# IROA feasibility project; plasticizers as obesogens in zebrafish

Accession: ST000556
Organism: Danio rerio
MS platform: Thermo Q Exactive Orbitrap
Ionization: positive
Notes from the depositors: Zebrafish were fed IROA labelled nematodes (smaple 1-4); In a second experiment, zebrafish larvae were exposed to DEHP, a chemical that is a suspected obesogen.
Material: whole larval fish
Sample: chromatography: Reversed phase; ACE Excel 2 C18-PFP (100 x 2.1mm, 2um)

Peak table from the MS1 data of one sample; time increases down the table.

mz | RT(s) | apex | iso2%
160.024 | 118 | 5.0e4 | -
182.104 | 119 | 3.8e5 | -
148.019 | 120 | 7.7e4 | -
118.026 | 120 | 6.0e4 | -
116.053 | 122 | 2.8e5 | -
117.055 | 124 | 4.8e4 | -
79.520 | 130 | 8.9e4 | -
112.050 | 130 | 1.7e5 | -
250.080 | 131 | 8.2e4 | -
175.015 | 132 | 6.3e4 | -
154.083 | 132 | 2.8e5 | -
133.099 | 132 | 1.5e5 | -
216.054 | 133 | 4.7e4 | -
232.128 | 133 | 1.4e5 | -
131.033 | 133 | 1.2e5 | -
179.004 | 133 | 5.4e4 | -
119.524 | 134 | 2.8e5 | -
101.023 | 134 | 2.1e5 | -
110.519 | 134 | 1.8e5 | -
122.027 | 134 | 1.7e5 | -
224.110 | 134 | 7.1e4 | -
141.015 | 134 | 5.2e4 | -
145.029 | 134 | 1.4e5 | -
117.518 | 134 | 8.8e4 | -
123.048 | 134 | 6.7e4 | -
108.513 | 134 | 5.0e4 | -
299.119 | 134 | 6.4e4 | -
83.022 | 142 | 3.5e5 | -
299.099 | 144 | 1.1e5 | -
332.075 | 147 | 4.7e4 | -
79.520 | 148 | 9.1e4 | -
164.147 | 149 | 9.3e4 | -
95.153 | 149 | 1.1e5 | -
140.152 | 149 | 1.5e5 | -
148.039 | 149 | 5.2e4 | -
144.168 | 150 | 1.1e5 | -
126.990 | 150 | 1.1e5 | -
143.162 | 150 | 7.8e4 | -
246.043 | 150 | 7.2e4 | -
169.976 | 150 | 6.9e4 | -
260.072 | 150 | 1.1e5 | -
81.014 | 150 | 7.5e4 | -
274.103 | 150 | 7.2e4 | -
129.979 | 150 | 6.8e4 | -
133.099 | 151 | 1.9e5 | -
216.054 | 151 | 6.5e4 | -
160.104 | 151 | 2.7e5 | -
139.119 | 151 | 1.2e5 | -
143.959 | 151 | 9.6e4 | -
106.992 | 151 | 5.7e4 | -
110.009 | 151 | 1.9e5 | 17
348.068 | 151 | 1.0e5 | -
136.115 | 151 | 4.9e4 | -
145.954 | 151 | 4.8e4 | -
134.106 | 152 | 2.0e5 | -
88.076 | 152 | 1.2e5 | -
90.110 | 152 | 6.1e4 | -
102.535 | 152 | 4.4e4 | -
79.520 | 152 | 9.5e4 | -
140.126 | 152 | 1.5e5 | -
138.986 | 152 | 1.1e5 | -
166.073 | 154 | 6.9e4 | -
79.520 | 154 | 8.9e4 | -
129.020 | 159 | 5.5e4 | -
226.083 | 160 | 5.3e4 | -
88.076 | 160 | 1.1e5 | -
203.008 | 160 | 5.8e4 | -
247.128 | 161 | 6.8e4 | -
142.123 | 162 | 7.1e4 | -
175.107 | 163 | 7.5e4 | -
267.058 | 164 | 2.6e5 | -
183.042 | 164 | 7.0e4 | -
133.049 | 164 | 5.3e4 | -
171.534 | 165 | 3.9e5 | -
329.029 | 165 | 5.3e4 | -
146.029 | 167 | 5.7e4 | -
102.518 | 172 | 4.8e4 | -
161.032 | 173 | 6.3e4 | -
88.076 | 174 | 1.0e5 | -
88.076 | 177 | 1.0e5 | -
160.133 | 178 | 2.3e5 | -
158.154 | 179 | 6.7e4 | -
88.076 | 179 | 1.1e5 | -
88.076 | 180 | 1.0e5 | -
88.076 | 184 | 1.0e5 | -
201.039 | 186 | 6.7e4 | -
113.060 | 188 | 6.1e4 | -
153.052 | 188 | 6.1e4 | -
238.092 | 189 | 2.6e5 | -
239.101 | 189 | 2.3e5 | -
164.056 | 189 | 6.5e4 | -
240.109 | 189 | 1.1e5 | -
165.064 | 189 | 7.2e4 | -
197.507 | 191 | 4.6e4 | -
344.057 | 192 | 2.6e5 | -
304.066 | 192 | 8.3e4 | -
180.515 | 192 | 5.8e4 | -
209.015 | 192 | 1.0e5 | -
88.525 | 198 | 1.1e5 | -
126.027 | 198 | 4.7e4 | -
364.065 | 198 | 4.7e4 | -
133.072 | 200 | 5.9e4 | -
88.076 | 200 | 1.2e5 | -
146.165 | 201 | 4.8e4 | -
210.083 | 203 | 2.0e5 | -
129.064 | 203 | 1.1e5 | -
266.032 | 203 | 7.7e4 | -
204.063 | 203 | 2.8e5 | -
187.098 | 203 | 1.7e5 | -
119.049 | 203 | 8.7e4 | -
153.064 | 203 | 4.5e4 | -
123.044 | 203 | 2.1e5 | -
147.044 | 203 | 7.6e4 | -
125.069 | 203 | 5.3e4 | -
272.053 | 203 | 5.2e4 | -
107.049 | 203 | 4.5e4 | -
166.058 | 204 | 1.3e5 | -
113.023 | 207 | 5.5e4 | -
260.072 | 208 | 2.5e5 | -
166.073 | 208 | 8.2e4 | -
188.054 | 208 | 4.6e4 | -
148.026 | 213 | 3.2e5 | -
88.076 | 213 | 1.1e5 | -
159.535 | 213 | 1.3e5 | -
226.057 | 213 | 8.9e4 | -
150.529 | 213 | 5.2e4 | -
202.034 | 213 | 1.9e5 | -
139.021 | 213 | 5.8e4 | -
181.060 | 214 | 2.5e5 | -
182.067 | 214 | 1.2e5 | -
130.017 | 214 | 7.1e4 | -
79.520 | 214 | 8.5e4 | -
169.047 | 216 | 1.5e5 | -
147.065 | 216 | 1.1e5 | -
122.528 | 216 | 5.8e4 | -
131.533 | 216 | 5.7e4 | -
101.060 | 216 | 1.1e5 | -
88.076 | 216 | 1.1e5 | -
164.092 | 216 | 4.6e4 | -
88.076 | 220 | 1.1e5 | -
88.076 | 225 | 1.1e5 | -
232.128 | 227 | 8.7e4 | -
113.038 | 227 | 2.0e5 | -
150.530 | 227 | 4.8e4 | -
224.110 | 227 | 4.5e4 | -
155.016 | 227 | 6.8e4 | -
137.039 | 227 | 4.9e4 | -
136.543 | 228 | 1.3e5 | -
187.023 | 228 | 4.6e4 | -
318.082 | 228 | 9.3e4 | -
88.076 | 231 | 1.1e5 | -
192.159 | 232 | 5.6e4 | -
139.087 | 240 | 4.6e4 | -
99.055 | 241 | 6.4e4 | -
204.134 | 242 | 3.4e5 | -
145.000 | 248 | 5.2e4 | -
88.076 | 248 | 1.1e5 | -
99.044 | 248 | 7.9e4 | -
139.037 | 249 | 4.9e4 | -
151.096 | 251 | 1.4e5 | -
173.078 | 252 | 3.4e5 | -
196.154 | 252 | 4.5e4 | -
99.055 | 253 | 6.8e4 | -
126.998 | 255 | 4.9e4 | -
127.989 | 260 | 5.4e4 | -
140.982 | 260 | 7.9e4 | -
88.076 | 267 | 1.1e5 | -
120.981 | 270 | 1.8e5 | -
160.973 | 270 | 4.6e4 | -
187.986 | 272 | 9.9e4 | -
89.035 | 274 | 1.5e5 | -
115.039 | 276 | 5.3e4 | -
88.076 | 278 | 1.0e5 | -
88.076 | 282 | 1.0e5 | -
79.520 | 283 | 7.7e4 | -
99.003 | 286 | 7.7e4 | -
157.973 | 286 | 9.7e4 | -
88.076 | 287 | 1.0e5 | -
79.520 | 291 | 8.1e4 | -
125.003 | 296 | 5.8e4 | -
100.112 | 296 | 4.9e4 | -
97.008 | 296 | 4.7e4 | -
162.007 | 300 | 1.2e5 | -
154.941 | 300 | 4.4e4 | -
79.520 | 302 | 7.6e4 | -
88.076 | 303 | 1.0e5 | -
148.977 | 304 | 3.0e5 | -
88.076 | 304 | 1.0e5 | -
141.978 | 304 | 1.3e5 | -
258.075 | 304 | 5.4e4 | -
190.002 | 305 | 5.7e4 | -
116.966 | 306 | 1.7e5 | -
137.987 | 309 | 1.2e5 | -
90.020 | 309 | 7.5e4 | -
88.076 | 311 | 1.0e5 | -
166.986 | 311 | 7.6e4 | -
105.003 | 314 | 5.6e4 | -
200.972 | 316 | 6.7e4 | -
189.123 | 316 | 4.4e4 | -
276.070 | 318 | 2.9e5 | -
236.077 | 318 | 2.7e5 | -
175.020 | 318 | 7.4e4 | -
155.526 | 318 | 9.9e4 | -
338.041 | 318 | 8.5e4 | -
167.034 | 319 | 2.1e5 | -
161.969 | 321 | 1.0e5 | -
167.977 | 325 | 1.1e5 | -
88.076 | 328 | 1.1e5 | -
186.980 | 331 | 9.5e4 | -
171.028 | 334 | 5.9e4 | -
102.034 | 337 | 3.9e5 | -
183.988 | 341 | 8.3e4 | -
126.027 | 341 | 5.3e4 | -
184.985 | 342 | 2.3e5 | -
79.520 | 342 | 8.1e4 | -
150.014 | 343 | 1.4e5 | -
151.035 | 345 | 1.6e5 | -
88.076 | 349 | 1.1e5 | -
79.520 | 350 | 8.7e4 | -
247.128 | 351 | 5.7e4 | -
211.002 | 351 | 6.3e4 | -
134.045 | 351 | 1.3e5 | -
311.122 | 355 | 6.1e4 | -
90.548 | 357 | 5.0e4 | -
83.022 | 359 | 1.5e5 | -
83.037 | 359 | 5.1e4 | -
224.127 | 360 | 5.0e4 | -
83.536 | 360 | 6.5e4 | -
208.047 | 362 | 1.7e5 | -
209.054 | 362 | 7.3e4 | -
202.179 | 362 | 2.8e5 | -
115.039 | 363 | 4.8e4 | -
81.014 | 363 | 5.7e4 | -
122.547 | 363 | 7.3e4 | -
82.022 | 363 | 5.2e4 | -
79.520 | 364 | 7.6e4 | -
99.014 | 365 | 7.5e4 | -
307.043 | 365 | 2.2e5 | -
157.083 | 365 | 1.0e5 | -
353.039 | 365 | 1.0e5 | -
314.145 | 365 | 7.5e4 | -
154.021 | 365 | 5.9e4 | -
315.092 | 365 | 5.5e4 | -
90.503 | 365 | 5.1e4 | -
138.043 | 365 | 2.4e5 | -
408.149 | 365 | 2.1e5 | -
163.026 | 365 | 2.0e5 | -
174.534 | 365 | 1.6e5 | -
537.167 | 365 | 1.6e5 | 6
133.049 | 365 | 6.4e4 | -
271.104 | 366 | 6.7e4 | -
124.076 | 368 | 8.6e4 | -
122.547 | 368 | 8.0e4 | -
79.520 | 368 | 7.8e4 | -
82.022 | 368 | 4.9e4 | -
183.062 | 370 | 1.6e5 | -
129.536 | 370 | 9.4e4 | -
143.070 | 370 | 6.9e4 | -
125.060 | 371 | 2.0e5 | -
161.081 | 371 | 6.0e4 | -
90.503 | 372 | 5.5e4 | -
239.102 | 372 | 7.9e4 | -
195.110 | 373 | 7.4e4 | -
173.129 | 373 | 4.7e4 | -
156.102 | 373 | 7.5e4 | -
306.081 | 374 | 2.1e5 | -
85.076 | 374 | 7.6e4 | -
131.974 | 374 | 6.5e4 | -
241.155 | 374 | 6.2e4 | -
156.138 | 374 | 3.1e5 | -
119.001 | 374 | 9.0e4 | -
223.565 | 374 | 6.7e4 | -
82.022 | 374 | 5.0e4 | -
143.040 | 375 | 1.4e5 | -
113.963 | 375 | 3.1e5 | -
129.066 | 375 | 1.0e5 | -
77.999 | 375 | 6.7e4 | -
131.081 | 375 | 2.9e5 | -
172.956 | 375 | 5.6e4 | -
79.520 | 376 | 9.4e4 | -
125.097 | 376 | 2.1e5 | -
137.069 | 376 | 1.5e5 | -
250.038 | 376 | 1.4e5 | -
173.103 | 376 | 1.1e5 | -
77.038 | 376 | 9.7e4 | -
83.536 | 376 | 9.1e4 | -
177.957 | 376 | 8.8e4 | -
256.059 | 376 | 6.2e4 | -
79.054 | 376 | 4.4e4 | -
194.088 | 376 | 3.3e5 | -
155.080 | 376 | 2.4e5 | -
107.049 | 376 | 1.3e5 | -
113.069 | 376 | 7.4e4 | -
170.100 | 376 | 7.1e4 | -
81.014 | 376 | 7.1e4 | -
162.002 | 376 | 6.7e4 | -
165.863 | 376 | 5.6e4 | -
102.128 | 376 | 4.0e5 | -
131.049 | 376 | 3.8e5 | -
103.054 | 376 | 3.3e5 | -
158.003 | 376 | 1.9e5 | -
109.074 | 376 | 1.8e5 | -
186.956 | 376 | 1.4e5 | -
91.054 | 376 | 8.4e4 | -
77.999 | 376 | 6.2e4 | -
210.050 | 376 | 5.4e4 | -
76.039 | 376 | 5.3e4 | -
84.064 | 376 | 1.6e5 | -
75.055 | 376 | 6.2e4 | -
163.997 | 376 | 4.5e4 | -
104.062 | 376 | 4.5e4 | -
132.004 | 377 | 8.2e4 | -
108.536 | 377 | 7.6e4 | -
111.541 | 377 | 6.9e4 | -
164.994 | 377 | 7.3e4 | -
108.518 | 377 | 7.0e4 | -
118.123 | 377 | 1.9e5 | 16
87.004 | 378 | 4.4e4 | -
224.041 | 378 | 1.1e5 | -
190.993 | 378 | 7.5e4 | -
102.055 | 378 | 8.0e4 | -
191.138 | 378 | 7.0e4 | -
161.003 | 379 | 7.0e4 | -
90.503 | 379 | 5.8e4 | -
180.088 | 380 | 4.9e4 | -
83.536 | 380 | 7.9e4 | -
90.521 | 380 | 7.9e4 | -
77.999 | 381 | 5.7e4 | -
88.521 | 381 | 6.4e4 | -
362.156 | 381 | 3.6e5 | 3
275.073 | 381 | 7.7e4 | -
137.045 | 381 | 3.5e5 | -
228.134 | 382 | 5.8e4 | -
83.037 | 383 | 6.1e4 | -
212.091 | 384 | 2.5e5 | -
268.104 | 384 | 5.8e4 | -
152.056 | 384 | 9.8e4 | -
83.037 | 385 | 7.1e4 | -
77.999 | 385 | 6.0e4 | -
87.092 | 385 | 5.9e4 | -
323.068 | 385 | 5.7e4 | -
271.049 | 386 | 8.4e4 | -
113.060 | 386 | 8.8e4 | -
503.146 | 386 | 6.4e4 | -
229.073 | 386 | 5.0e4 | -
90.550 | 387 | 5.6e4 | -
281.059 | 388 | 6.6e4 | -
157.083 | 389 | 3.5e5 | -
370.245 | 389 | 5.6e4 | -
311.117 | 389 | 7.4e4 | -
289.136 | 389 | 4.5e4 | -
185.627 | 389 | 2.3e5 | -
375.113 | 389 | 6.0e4 | -
83.037 | 389 | 5.6e4 | -
287.076 | 390 | 8.2e4 | -
219.125 | 390 | 1.6e5 | -
212.110 | 390 | 7.4e4 | -
77.999 | 391 | 6.8e4 | -
189.123 | 391 | 5.2e4 | -
239.102 | 391 | 1.6e5 | -
123.080 | 391 | 1.3e5 | -
83.037 | 391 | 7.4e4 | -
220.116 | 392 | 7.8e4 | -
228.133 | 392 | 1.8e5 | -
206.139 | 392 | 5.6e4 | -
228.120 | 392 | 5.1e4 | -
150.091 | 392 | 4.6e4 | -
122.547 | 393 | 2.6e5 | -
90.550 | 393 | 5.0e4 | -
140.107 | 393 | 9.4e4 | -
214.634 | 393 | 5.6e4 | -
285.082 | 394 | 1.8e5 | -
153.041 | 394 | 1.2e5 | -
176.972 | 395 | 1.7e5 | -
252.072 | 395 | 1.1e5 | -
77.999 | 395 | 6.4e4 | -
287.076 | 396 | 1.3e5 | -
128.118 | 396 | 4.5e4 | -
85.076 | 397 | 1.1e5 | -
159.112 | 397 | 8.0e4 | -
116.546 | 397 | 3.4e5 | -
107.541 | 397 | 3.7e5 | -
128.054 | 397 | 3.4e5 | -
228.133 | 397 | 1.1e5 | -
201.043 | 397 | 1.1e5 | -
150.049 | 397 | 1.0e5 | -
98.536 | 397 | 7.1e4 | -
242.099 | 397 | 6.3e4 | -
118.030 | 397 | 5.8e4 | -
159.054 | 397 | 4.9e4 | -
110.044 | 397 | 4.7e4 | -
124.087 | 397 | 1.4e5 | -
115.075 | 397 | 7.5e4 | -
166.122 | 397 | 6.8e4 | -
182.052 | 397 | 6.2e4 | -
119.551 | 397 | 6.1e4 | -
216.099 | 397 | 5.9e4 | -
124.037 | 397 | 4.5e4 | -
127.050 | 398 | 2.9e5 | -
170.544 | 398 | 7.8e4 | -
